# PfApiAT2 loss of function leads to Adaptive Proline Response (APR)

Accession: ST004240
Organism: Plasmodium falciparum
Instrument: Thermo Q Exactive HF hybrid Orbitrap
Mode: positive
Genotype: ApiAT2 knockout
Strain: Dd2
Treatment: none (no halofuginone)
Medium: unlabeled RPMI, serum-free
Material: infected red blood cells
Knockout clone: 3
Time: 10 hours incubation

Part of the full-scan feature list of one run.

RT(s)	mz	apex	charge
345	300.289	1.0e7	-
345	74.096	3.4e6	-
345	368.424	3.5e6	1
346	186.221	2.6e8	1
347	130.159	3.2e6	-
348	358.367	2.4e7	1
351	285.334	1.2e7	-
351	242.284	8.3e6	1
351	124.087	2.8e6	-
352	284.331	6.0e7	-
352	202.216	7.7e6	-
352	330.336	4.9e6	1
352	302.305	2.6e6	-
352	200.237	2.6e6	1
353	288.289	9.2e6	1
353	258.279	5.5e6	-
353	74.096	5.1e6	-
354	144.982	7.6e6	1
354	198.128	5.6e6	1
354	146.980	3.1e6	-
355	186.221	3.5e8	1
355	215.256	7.4e6	-
356	158.027	6.5e6	-
356	214.253	4.6e7	-
356	230.247	4.1e6	1
358	131.162	3.2e6	-
359	284.331	5.0e7	1
361	288.289	8.1e6	-
363	130.159	1.4e8	1
363	131.162	1.2e7	-
365	158.027	6.8e6	-
365	228.268	5.7e7	1
366	74.096	5.9e6	1
367	258.279	3.8e6	1
368	144.982	1.0e7	1
370	131.162	2.9e6	-
371	74.096	7.0e6	-
372	369.383	2.8e6	1
372	616.175	3.1e6	1
380	74.096	7.7e6	-
386	74.096	8.4e6	-
386	158.027	6.3e6	-
386	74.096	9.0e6	-
388	270.105	4.1e6	1
389	74.096	9.9e6	-
389	124.087	6.1e6	1
391	74.096	9.2e6	1
393	794.604	2.9e6	1
393	74.096	6.3e6	-
393	158.027	5.7e6	-
395	766.572	5.5e6	1
397	188.070	4.0e6	1
397	782.567	4.8e7	1
397	205.097	3.8e6	1
398	780.552	1.9e7	1
399	87.399	3.9e6	-
399	744.588	3.7e6	1
399	428.372	8.0e6	1
399	787.602	4.2e7	-
399	790.620	1.5e7	-
399	87.623	5.4e6	-
399	87.734	2.7e6	-
400	786.598	8.7e7	-
400	87.399	4.2e6	-
400	791.623	3.0e6	-
401	788.613	1.3e8	1
401	784.582	4.0e7	1
401	426.357	3.1e6	1
401	774.598	1.2e7	1
401	84.508	6.1e6	-
401	772.583	3.6e6	1
403	84.508	1.3e7	-
403	760.582	2.7e8	1
403	758.567	7.4e7	1
403	84.620	5.8e6	-
404	84.284	3.4e6	-
404	84.508	1.1e7	-
405	746.568	1.6e7	1
405	756.551	1.3e7	1
405	744.552	3.0e6	1
405	158.027	4.8e6	-
406	732.552	5.1e7	1
406	734.567	1.2e8	1
406	730.537	8.9e6	1
406	81.617	5.4e6	-
407	400.341	6.0e6	1
407	720.552	1.8e7	1
407	728.520	3.5e6	1
407	718.536	2.9e6	1
408	706.536	3.0e7	1
408	704.521	4.1e6	1
408	166.086	3.8e6	-
409	174.136	5.7e6	-
409	158.027	4.5e6	-
409	146.165	3.6e6	-
409	74.096	9.7e6	-
410	74.096	1.2e7	-
410	128.131	4.4e6	-
411	174.136	2.3e7	-
411	166.086	1.3e7	1
411	158.027	5.3e6	-
411	146.165	5.1e6	-
411	128.131	7.8e6	1
411	120.081	6.5e6	1
412	174.136	2.6e7	1
412	173.130	2.7e6	-
412	74.096	1.4e7	-
413	74.096	1.7e7	-
414	74.096	1.7e7	-
414	334.310	8.1e6	1
415	186.221	4.7e7	1
415	74.096	1.7e7	-
416	74.096	1.9e7	-
416	138.127	2.0e7	1
417	146.165	1.3e7	1
417	74.096	2.0e7	1
417	182.081	6.1e6	1
417	130.159	4.7e6	-
417	101.071	2.8e6	1
418	124.087	3.8e6	1
419	74.096	1.8e7	-
419	203.223	2.9e6	-
422	74.096	1.5e7	-
424	86.096	5.3e6	-
424	74.096	9.0e6	-
424	158.027	4.9e6	-
426	86.096	1.2e7	-
426	785.651	5.7e6	1
426	74.096	1.2e7	1
426	132.102	3.5e7	1
427	74.096	1.5e7	1
427	86.096	1.2e7	1
428	74.096	2.0e7	-
428	146.165	6.3e6	-
428	158.027	5.1e6	-
428	86.096	4.7e6	-
429	74.096	3.1e7	1
429	187.225	4.8e6	-
430	158.027	4.9e6	-
431	146.165	8.1e6	-
431	130.159	3.7e6	-
431	74.096	4.2e7	1
431	150.058	2.9e6	1
432	74.096	3.7e7	1
432	650.438	4.2e6	1
433	731.605	5.3e6	1
433	165.113	4.2e6	-
434	130.159	3.1e6	-
434	86.096	7.3e6	1
434	132.102	1.7e7	1
435	86.096	7.7e6	-
435	165.113	3.7e6	-
435	729.589	3.3e6	1
436	74.096	1.4e7	-
436	158.027	4.8e6	-
436	86.096	3.2e6	-
437	703.573	7.6e7	1
437	78.174	3.5e6	-
437	184.073	3.0e6	1
438	90.977	4.3e6	-
438	158.027	4.3e6	-
438	725.555	2.1e7	1
438	793.542	5.8e6	1
439	701.557	5.9e6	1
439	158.964	1.6e7	-
439	90.977	2.6e7	-
440	74.096	5.9e6	1
442	269.125	5.0e6	1
442	236.071	6.9e6	-
443	90.977	9.8e7	1
443	226.951	2.9e8	1
443	158.964	9.6e7	1
443	430.913	4.8e7	1
443	362.925	4.3e7	1
443	498.901	2.4e7	1
443	566.888	1.9e7	1
443	634.875	1.5e7	1
443	702.862	1.3e7	1
443	294.938	1.3e7	1
443	770.849	1.1e7	1
448	74.096	7.5e6	-
449	102.128	3.4e7	1
450	165.113	3.3e6	-
450	102.128	4.2e7	1
450	103.131	3.0e6	1
450	74.096	1.3e7	1
451	102.128	3.2e7	-
451	90.977	2.3e7	-
452	164.930	3.0e6	-
453	74.096	1.4e7	-
453	118.086	7.2e6	1
453	162.050	6.9e6	1
453	72.081	5.7e6	1
453	80.131	5.1e6	1
453	74.096	1.5e7	-
453	247.128	3.1e6	1
454	170.100	6.4e6	1
454	126.137	1.0e7	1
455	80.131	4.9e6	-
455	74.096	1.4e7	-
455	74.096	1.6e7	-
455	80.131	4.2e6	-
456	164.930	8.0e6	-
456	158.027	5.8e6	-
456	165.113	3.7e6	1
457	142.948	1.1e7	-
458	74.096	1.8e7	1
458	130.159	4.4e6	1
459	74.096	1.8e7	1
459	104.071	7.3e6	-
459	180.904	2.7e6	-
460	104.071	1.1e7	1
460	87.044	4.0e6	1
460	86.060	3.4e6	1
461	196.878	5.0e6	-
461	174.896	6.1e6	-
462	212.852	1.2e7	-
463	274.873	8.9e6	1
463	190.912	3.2e6	-
463	122.925	8.5e7	1
463	206.886	3.6e7	1
463	290.847	3.4e7	1
463	542.731	4.5e6	1
463	458.769	4.4e6	1
464	345.889	3.1e6	1
464	148.060	1.1e7	1
464	223.972	7.9e6	1
464	261.928	6.1e6	1
465	130.050	3.5e6	1
467	74.096	1.2e7	-
468	215.139	6.8e6	1
468	74.096	1.2e7	-
470	74.096	1.3e7	-
471	74.096	1.5e7	-
471	255.097	5.0e6	1
471	123.055	4.3e6	1
471	175.107	3.4e6	-
472	74.096	1.5e7	-
472	74.096	1.5e7	-
472	175.107	3.4e6	1
473	158.027	6.4e6	-
473	74.096	1.5e7	-
474	187.225	7.1e6	1
474	130.159	4.7e6	-
475	74.096	1.6e7	1
475	348.069	8.5e6	1
477	74.096	1.6e7	-
479	308.090	1.0e7	1
479	315.017	8.7e6	1
480	299.043	9.7e6	1
481	277.061	1.4e8	1
481	132.065	7.1e6	1
482	261.087	8.7e7	1
482	158.027	6.4e6	1
483	499.186	3.8e7	1
483	263.083	3.8e6	-
483	239.106	8.4e8	1
483	477.204	9.8e7	1
483	515.160	2.5e7	1
483	737.284	1.4e7	1
483	240.104	4.8e6	-
483	753.257	2.9e6	1
485	133.061	5.7e6	-
485	368.184	1.2e7	1
485	84.081	3.4e6	-
486	298.154	9.9e6	1
486	133.061	7.4e6	1
486	521.168	3.1e6	1
487	299.043	8.2e6	1
487	283.069	7.1e6	-
487	74.096	1.1e7	-
487	315.017	4.2e6	1
487	130.086	1.2e8	1
487	84.081	4.1e6	1
487	174.050	3.5e6	1
488	131.089	7.5e6	1
489	231.097	3.6e7	1
489	253.079	4.0e6	1
489	130.159	3.1e6	-
490	267.095	9.5e6	1
490	245.113	7.2e7	1
490	147.076	3.5e7	1
490	70.065	5.7e6	1
491	130.050	2.7e7	1
491	169.058	1.2e7	1
491	117.074	5.3e6	-
491	185.032	1.0e7	1
492	74.096	1.2e7	-
492	130.159	3.2e6	-
494	70.065	4.1e7	-
495	70.065	5.3e7	1
495	160.034	2.0e7	1
495	116.071	5.7e8	1
495	117.074	3.3e7	1
495	138.052	8.9e6	1
495	297.079	4.6e6	1
495	176.008	4.5e6	1
495	158.027	6.9e6	-
497	203.139	6.9e6	1
497	130.159	3.4e6	-
498	117.074	7.6e6	-
498	74.096	1.3e7	-
499	104.107	2.8e7	-
499	70.065	8.5e6	-
499	70.065	7.2e6	-
499	209.089	7.9e6	1
500	247.166	1.8e8	1
500	187.107	1.7e8	1
500	124.087	4.1e7	-
500	130.159	3.8e6	-
500	248.163	3.7e6	-
501	132.077	2.6e6	-
502	104.107	3.0e8	-
503	130.159	3.3e6	-
503	74.096	9.5e6	-
504	104.107	9.2e8	-
505	243.183	2.7e6	1
505	105.104	3.5e6	-
506	104.107	9.8e8	1
506	302.134	2.7e6	1
506	217.118	5.7e6	-
507	132.077	8.8e7	1
508	170.032	5.9e6	-
508	154.058	4.4e6	1
508	218.138	4.3e6	1
508	74.096	1.4e7	-
509	74.096	1.9e7	-
510	160.133	4.6e7	1
511	191.066	5.4e6	-
513	74.096	1.8e7	-
513	160.097	1.1e7	1
514	104.107	1.7e7	-
514	74.096	2.0e7	-
514	124.087	2.9e6	-
517	74.096	1.9e7	-
519	130.159	6.0e6	-
522	262.128	3.0e6	1
523	210.196	6.0e6	1
523	74.096	1.7e7	1
524	128.019	2.4e7	1
524	110.009	1.8e7	1
524	241.999	5.9e6	1
524	265.015	3.6e6	1
524	151.035	3.2e7	1
524	74.096	1.9e7	1
524	152.036	3.9e6	1
524	169.046	3.6e6	-
526	172.133	3.8e6	-
527	176.128	2.9e6	1
527	74.096	2.0e7	1
528	530.282	3.1e6	-
529	204.123	1.5e8	1
530	74.096	1.9e7	-
531	262.164	5.9e6	1
533	84.960	3.7e6	-
534	230.113	1.0e7	1
535	146.117	1.0e8	1
535	74.096	1.6e7	-
536	118.086	5.4e6	-
536	440.250	4.3e6	-
537	167.013	5.5e6	-
537	125.986	1.2e7	-
537	84.960	4.5e6	-
537	143.997	3.3e6	1
540	162.112	6.8e7	1
540	188.128	1.4e7	1
540	130.159	6.0e6	-
541	131.118	3.3e6	-
541	74.096	1.7e7	-
541	138.055	2.9e6	1
542	118.086	4.8e7	-
543	84.960	2.7e6	-
543	131.118	1.6e7	-
544	130.159	5.7e6	-
544	74.096	1.7e7	-
545	131.118	2.4e7	1
545	187.225	9.5e6	-
546	125.986	6.3e6	-
547	156.042	5.0e6	1
548	118.086	4.4e8	1
548	140.068	7.3e6	1
548	257.147	6.4e6	-
548	177.134	4.3e6	-
550	119.090	1.4e7	-
551	74.096	1.7e7	-
552	130.159	6.2e6	-
553	74.096	1.5e7	-
554	74.096	1.6e7	1
555	74.096	1.5e7	-
558	157.170	5.2e6	1
559	118.086	5.4e6	-
559	125.986	2.9e6	-
560	175.119	1.4e8	1
561	74.096	1.5e7	-
562	125.986	2.7e6	-
562	118.086	4.8e6	-
562	318.213	4.2e6	1
562	132.102	2.7e6	1
563	74.096	1.4e7	-
564	144.102	1.0e8	1
